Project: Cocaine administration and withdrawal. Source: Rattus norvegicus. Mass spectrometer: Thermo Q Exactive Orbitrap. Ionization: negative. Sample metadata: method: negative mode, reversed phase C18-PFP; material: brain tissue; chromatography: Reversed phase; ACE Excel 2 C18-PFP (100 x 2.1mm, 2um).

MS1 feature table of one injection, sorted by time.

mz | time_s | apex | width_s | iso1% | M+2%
274.1 | 40 | 2.0e4 | 5 | - | -
652.9 | 40 | 2.0e4 | 4 | - | -
982.6 | 40 | 2.0e4 | 3 | 84 | -
426.0 | 40 | 2.0e4 | 3 | - | -
740.0 | 40 | 2.0e4 | 2 | 58 | -
312.1 | 40 | 2.0e4 | 4 | - | -
440.0 | 40 | 2.0e4 | 4 | - | -
567.9 | 40 | 2.0e4 | 4 | - | -
737.9 | 40 | 2.0e4 | 2 | - | -
810.8 | 40 | 2.0e4 | 3 | - | -
599.1 | 40 | 1.9e4 | 4 | - | -
891.1 | 40 | 1.9e4 | 4 | - | -
804.5 | 40 | 1.9e4 | 2 | - | -
507.7 | 40 | 1.8e4 | 4 | - | -
553.8 | 40 | 1.8e4 | 5 | - | -
633.9 | 40 | 1.8e4 | 4 | - | -
418.0 | 40 | 1.8e4 | 4 | - | -
919.9 | 40 | 1.8e4 | 2 | - | -
867.8 | 40 | 1.7e4 | 2 | - | -
478.0 | 40 | 1.7e4 | 4 | - | -
623.9 | 40 | 1.6e4 | 4 | - | -
476.8 | 40 | 1.6e4 | 4 | - | -
967.6 | 40 | 1.6e4 | 4 | - | -
455.6 | 40 | 1.6e4 | 3 | - | -
833.1 | 40 | 1.6e4 | 2 | - | -
987.0 | 40 | 1.6e4 | 4 | - | -
674.5 | 40 | 1.5e4 | 4 | - | -
611.1 | 40 | 1.5e4 | 4 | - | -
802.9 | 40 | 1.5e4 | 3 | - | -
835.9 | 40 | 1.5e4 | 4 | - | -
275.1 | 40 | 5.8e4 | 2 | - | -
319.0 | 40 | 3.3e4 | 3 | - | -
967.0 | 40 | 3.1e4 | 2 | - | -
644.8 | 40 | 3.0e4 | 3 | - | -
807.0 | 40 | 2.9e4 | 4 | - | -
771.5 | 40 | 2.7e4 | 2 | - | -
320.9 | 40 | 2.6e4 | 3 | - | -
620.9 | 40 | 2.6e4 | 4 | - | -
717.8 | 40 | 2.6e4 | 4 | - | -
679.6 | 40 | 2.5e4 | 2 | - | -
778.0 | 40 | 2.2e4 | 3 | - | -
618.9 | 40 | 2.2e4 | 4 | - | -
978.9 | 40 | 2.1e4 | 4 | - | -
989.8 | 40 | 2.0e4 | 4 | - | -
447.0 | 40 | 1.9e4 | 4 | - | -
784.2 | 40 | 1.8e4 | 4 | - | -
800.6 | 40 | 1.8e4 | 2 | - | -
659.9 | 40 | 1.7e4 | 5 | - | -
885.6 | 40 | 1.7e4 | 2 | - | -
716.6 | 40 | 1.7e4 | 2 | - | -
696.2 | 40 | 1.7e4 | 2 | - | -
875.7 | 40 | 1.7e4 | 3 | - | -
809.7 | 40 | 1.7e4 | 5 | - | -
277.1 | 40 | 1.7e4 | 3 | - | -
801.8 | 40 | 1.7e4 | 3 | - | -
493.9 | 40 | 1.6e4 | 3 | - | -
421.9 | 40 | 1.6e4 | 2 | - | -
670.9 | 40 | 1.6e4 | 4 | - | -
921.8 | 40 | 1.5e4 | 2 | - | -
672.7 | 40 | 1.4e4 | 4 | - | -
242.1 | 40 | 1.4e4 | 2 | - | -
544.9 | 40 | 1.4e4 | 6 | - | -
691.2 | 40 | 1.3e4 | 3 | - | -
591.0 | 40 | 1.3e4 | 5 | - | -
279.0 | 41 | 5.0e4 | 3 | - | -
105.1 | 41 | 4.9e4 | 2 | - | -
443.0 | 41 | 4.7e4 | 2 | - | -
123.1 | 41 | 3.8e4 | 2 | - | -
270.0 | 41 | 3.7e4 | 2 | - | -
387.1 | 41 | 3.5e4 | 4 | - | -
866.2 | 41 | 2.7e4 | 3 | 79 | -
459.7 | 41 | 2.7e4 | 2 | - | -
144.1 | 41 | 2.6e4 | 4 | - | -
409.0 | 41 | 2.4e4 | 4 | - | -
171.0 | 41 | 2.4e4 | 3 | - | -
529.9 | 41 | 2.3e4 | 4 | - | -
653.9 | 41 | 2.3e4 | 2 | 64 | -
656.0 | 41 | 2.2e4 | 2 | - | -
547.4 | 41 | 2.1e4 | 4 | - | -
449.0 | 41 | 2.0e4 | 4 | - | -
992.7 | 41 | 2.0e4 | 4 | - | -
612.0 | 41 | 2.0e4 | 4 | - | -
797.9 | 41 | 1.9e4 | 4 | - | -
434.1 | 41 | 1.9e4 | 4 | - | -
450.1 | 41 | 1.8e4 | 2 | - | -
468.9 | 41 | 1.7e4 | 4 | - | -
589.8 | 41 | 1.6e4 | 2 | - | -
671.9 | 41 | 1.6e4 | 4 | - | -
356.2 | 41 | 1.4e4 | 4 | - | -
436.0 | 41 | 5.8e4 | 2 | 37 | -
403.0 | 41 | 5.6e4 | 2 | - | -
93.0 | 41 | 5.5e4 | 2 | - | -
381.0 | 41 | 4.9e4 | 2 | - | -
149.1 | 41 | 4.4e4 | 2 | - | -
263.0 | 41 | 4.4e4 | 3 | - | -
411.0 | 41 | 4.0e4 | 3 | 42 | -
225.0 | 41 | 3.8e4 | 2 | - | -
232.0 | 41 | 3.7e4 | 2 | - | -
331.1 | 41 | 3.6e4 | 4 | - | -
285.1 | 41 | 3.5e4 | 4 | - | -
441.9 | 41 | 3.3e4 | 3 | - | -
410.0 | 41 | 3.3e4 | 3 | - | -
218.9 | 41 | 2.9e4 | 2 | - | -
130.1 | 41 | 2.8e4 | 2 | - | -
280.0 | 41 | 2.7e4 | 4 | - | -
317.0 | 41 | 2.6e4 | 4 | - | -
848.1 | 41 | 2.6e4 | 3 | - | -
443.9 | 41 | 2.4e4 | 2 | - | -
203.0 | 41 | 2.3e4 | 2 | - | -
177.0 | 41 | 2.3e4 | 2 | - | -
673.6 | 41 | 2.3e4 | 2 | - | -
945.4 | 41 | 2.2e4 | 2 | - | -
681.8 | 41 | 2.2e4 | 2 | - | -
713.0 | 41 | 2.2e4 | 5 | - | -
226.1 | 41 | 1.9e4 | 2 | - | -
400.1 | 41 | 1.8e4 | 8 | - | -
584.0 | 41 | 1.7e4 | 5 | - | -
587.0 | 41 | 1.7e4 | 4 | - | -
750.2 | 41 | 1.6e4 | 2 | - | -
852.1 | 41 | 1.6e4 | 2 | - | -
106.1 | 41 | 1.5e4 | 2 | - | -
212.1 | 41 | 1.5e4 | 1 | - | -
453.0 | 41 | 1.2e4 | 7 | - | -
711.8 | 41 | 1.2e4 | 3 | - | -
222.1 | 42 | 4.3e4 | 3 | - | -
382.0 | 42 | 3.8e4 | 2 | - | -
340.0 | 42 | 2.9e4 | 3 | - | -
430.0 | 42 | 2.7e4 | 4 | - | -
209.1 | 42 | 1.9e4 | 2 | - | -
239.0 | 42 | 1.8e4 | 2 | - | -
415.0 | 42 | 1.7e4 | 4 | - | -
231.1 | 42 | 1.7e4 | 2 | - | -
281.0 | 42 | 1.7e4 | 2 | - | -
362.0 | 42 | 1.4e4 | 6 | - | -
390.9 | 42 | 3.7e4 | 1 | - | -
354.0 | 42 | 3.4e4 | 2 | - | -
151.1 | 42 | 3.1e4 | 2 | - | -
350.1 | 42 | 2.8e4 | 6 | - | -
228.1 | 42 | 2.7e4 | 4 | - | -
369.1 | 42 | 2.6e4 | 2 | - | -
392.0 | 42 | 1.9e4 | 2 | - | -
338.1 | 42 | 1.6e4 | 2 | - | -
581.2 | 42 | 1.6e4 | 2 | - | -
386.1 | 42 | 1.5e4 | 5 | - | -
249.2 | 42 | 1.4e4 | 2 | - | -
165.1 | 42 | 6.1e4 | 2 | - | -
379.0 | 42 | 5.0e4 | 1 | - | -
349.1 | 42 | 3.5e4 | 1 | - | -
521.1 | 42 | 2.7e4 | 1 | - | -
363.0 | 42 | 2.6e4 | 5 | - | -
103.1 | 42 | 2.6e4 | 3 | - | -
109.1 | 42 | 2.4e4 | 1 | - | -
553.0 | 42 | 2.3e4 | 2 | - | -
546.9 | 42 | 2.1e4 | 8 | - | -
133.1 | 42 | 1.5e4 | 1 | - | -
715.7 | 42 | 1.4e4 | 2 | - | -
194.1 | 42 | 9.8e3 | 1 | - | -
206.1 | 42 | 7.0e3 | 1 | - | -
540.8 | 43 | 4.6e4 | 2 | - | -
688.8 | 43 | 3.2e4 | 1 | - | -
676.2 | 43 | 3.1e4 | 3 | - | -
524.5 | 43 | 2.8e4 | 2 | - | -
205.0 | 43 | 1.4e4 | 4 | - | -
872.9 | 43 | 1.4e4 | 1 | - | -
97.0 | 43 | 1.4e4 | 2 | - | -
501.8 | 43 | 5.2e4 | 3 | - | -
540.3 | 43 | 4.8e4 | 2 | - | -
676.8 | 43 | 3.9e4 | 2 | 47 | -
692.7 | 43 | 2.2e4 | 2 | - | -
693.8 | 43 | 1.6e4 | 2 | - | -
710.6 | 43 | 1.5e4 | 1 | - | -
176.1 | 43 | 1.2e4 | 2 | - | -
843.1 | 43 | 1.1e4 | 2 | - | -
922.5 | 43 | 7.9e3 | 2 | - | -
321.9 | 44 | 4.2e4 | 2 | - | -
708.9 | 44 | 3.3e4 | 3 | 52 | -
947.9 | 44 | 3.0e4 | 3 | 60 | -
774.8 | 44 | 2.5e4 | 3 | - | -
947.0 | 44 | 1.5e4 | 2 | - | -
870.0 | 44 | 1.2e4 | 3 | - | -
523.2 | 44 | 8.9e3 | 2 | - | -
650.1 | 44 | 8.4e3 | 4 | - | -
528.3 | 44 | 6.9e3 | 5 | - | -
438.0 | 44 | 6.2e4 | 2 | 20 | 7
883.0 | 44 | 5.1e4 | 2 | 47 | -
715.1 | 44 | 3.5e4 | 2 | 48 | -
618.1 | 44 | 2.8e4 | 3 | - | -
424.9 | 44 | 1.8e4 | 3 | - | -
644.1 | 44 | 1.8e4 | 1 | 34 | 17
980.1 | 44 | 1.7e4 | 1 | - | -
877.0 | 44 | 1.6e4 | 2 | - | -
630.9 | 44 | 1.5e4 | 1 | - | -
940.9 | 44 | 1.5e4 | 2 | - | -
491.0 | 44 | 1.2e4 | 2 | - | -
960.1 | 44 | 1.2e4 | 2 | 66 | 29
871.1 | 44 | 1.1e4 | 3 | 78 | -
953.2 | 44 | 9.4e3 | 3 | - | -
412.0 | 44 | 8.3e3 | 3 | - | -
953.9 | 45 | 6.3e4 | 2 | 45 | -
786.0 | 45 | 4.6e4 | 3 | 34 | -
